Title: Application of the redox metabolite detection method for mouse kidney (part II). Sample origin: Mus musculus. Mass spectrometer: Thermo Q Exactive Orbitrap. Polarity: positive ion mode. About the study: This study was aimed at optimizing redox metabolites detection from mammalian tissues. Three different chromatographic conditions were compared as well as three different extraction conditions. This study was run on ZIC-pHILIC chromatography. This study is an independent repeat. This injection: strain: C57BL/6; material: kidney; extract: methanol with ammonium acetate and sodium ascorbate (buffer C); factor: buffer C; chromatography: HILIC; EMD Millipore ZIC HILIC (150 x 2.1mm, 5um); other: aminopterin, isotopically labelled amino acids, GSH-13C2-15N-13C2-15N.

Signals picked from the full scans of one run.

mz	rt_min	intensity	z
723.113	9.04	9.8e5	-
370.052	9.04	9.2e5	-
258.121	9.06	9.1e6	-
104.107	9.06	6.3e6	1
258.136	9.06	2.0e6	-
194.066	9.08	1.6e6	-
695.133	9.08	1.3e6	1
258.075	9.08	1.2e6	-
166.062	9.08	8.3e5	-
348.070	9.11	1.6e8	1
258.128	9.11	5.8e6	-
598.099	9.11	1.5e6	-
98.984	9.11	1.2e6	-
258.155	9.11	1.1e6	-
304.150	9.11	1.0e6	-
126.017	9.11	1.0e6	-
108.011	9.11	9.1e5	-
177.039	9.13	1.2e7	1
136.061	9.13	2.5e6	-
253.033	9.13	1.5e6	-
126.022	9.16	1.5e8	1
251.036	9.16	1.6e7	-
143.048	9.16	3.2e6	-
141.018	9.16	2.3e6	-
129.066	9.16	2.3e6	-
501.066	9.16	2.3e6	1
376.051	9.16	2.2e6	-
626.080	9.16	1.7e6	-
127.021	9.16	1.2e6	-
74.096	9.18	5.6e6	-
170.058	9.18	1.7e6	-
398.033	9.18	1.2e6	-
773.077	9.18	9.0e5	-
162.112	9.18	8.5e5	-
108.011	9.18	8.2e5	-
110.027	9.20	3.7e6	-
126.025	9.20	2.6e6	-
229.118	9.20	1.6e6	-
126.028	9.20	1.1e6	-
148.004	9.23	2.1e6	-
147.070	9.23	1.1e6	-
789.131	9.25	9.6e5	1
426.047	9.25	8.6e5	-
523.048	9.25	8.6e5	-
147.076	9.28	1.9e8	1
130.050	9.28	9.9e7	1
664.117	9.28	4.0e7	1
148.080	9.28	1.1e7	1
84.044	9.28	3.8e6	1
148.073	9.28	1.6e6	-
73.790	9.28	1.3e6	-
73.789	9.28	8.5e5	-
101.071	9.30	8.7e5	-
345.078	9.30	8.5e5	-
332.561	9.35	3.0e7	2
251.069	9.35	6.5e6	1
123.055	9.35	4.9e6	1
146.092	9.35	2.7e6	1
542.069	9.35	1.4e6	-
174.040	9.38	2.5e6	1
133.061	9.38	1.8e6	-
337.079	9.38	1.3e6	1
190.119	9.38	1.2e6	1
261.144	9.38	1.1e6	1
209.077	9.38	8.2e5	-
189.123	9.40	9.4e5	-
686.099	9.40	8.4e5	1
233.113	9.42	3.3e6	1
237.108	9.47	8.6e5	-
360.141	9.50	1.3e6	1
249.108	9.50	1.2e6	1
269.113	9.50	1.1e6	1
118.061	9.50	1.0e6	-
263.123	9.50	1.0e6	1
308.091	9.52	8.2e7	1
219.097	9.52	1.8e6	1
330.073	9.55	1.4e7	1
346.047	9.57	2.4e6	1
298.176	9.57	1.2e6	1
102.055	9.60	1.6e6	-
104.071	9.62	4.1e6	1
323.145	9.62	1.9e6	1
227.114	9.65	6.1e6	1
332.145	9.67	2.1e6	1
170.042	9.67	8.9e5	-
154.074	9.67	8.3e5	-
148.060	9.70	2.2e8	1
212.095	9.70	6.6e6	1
74.096	9.70	6.1e6	-
84.044	9.70	3.8e6	1
102.055	9.70	3.1e6	1
309.129	9.70	2.3e6	1
371.058	9.70	2.3e6	1
131.053	9.70	2.0e6	1
106.050	9.70	1.6e6	-
149.058	9.70	9.4e5	-
331.111	9.70	8.8e5	-
76.039	9.72	5.1e6	1
238.045	9.74	4.4e6	1
134.045	9.74	3.8e6	-
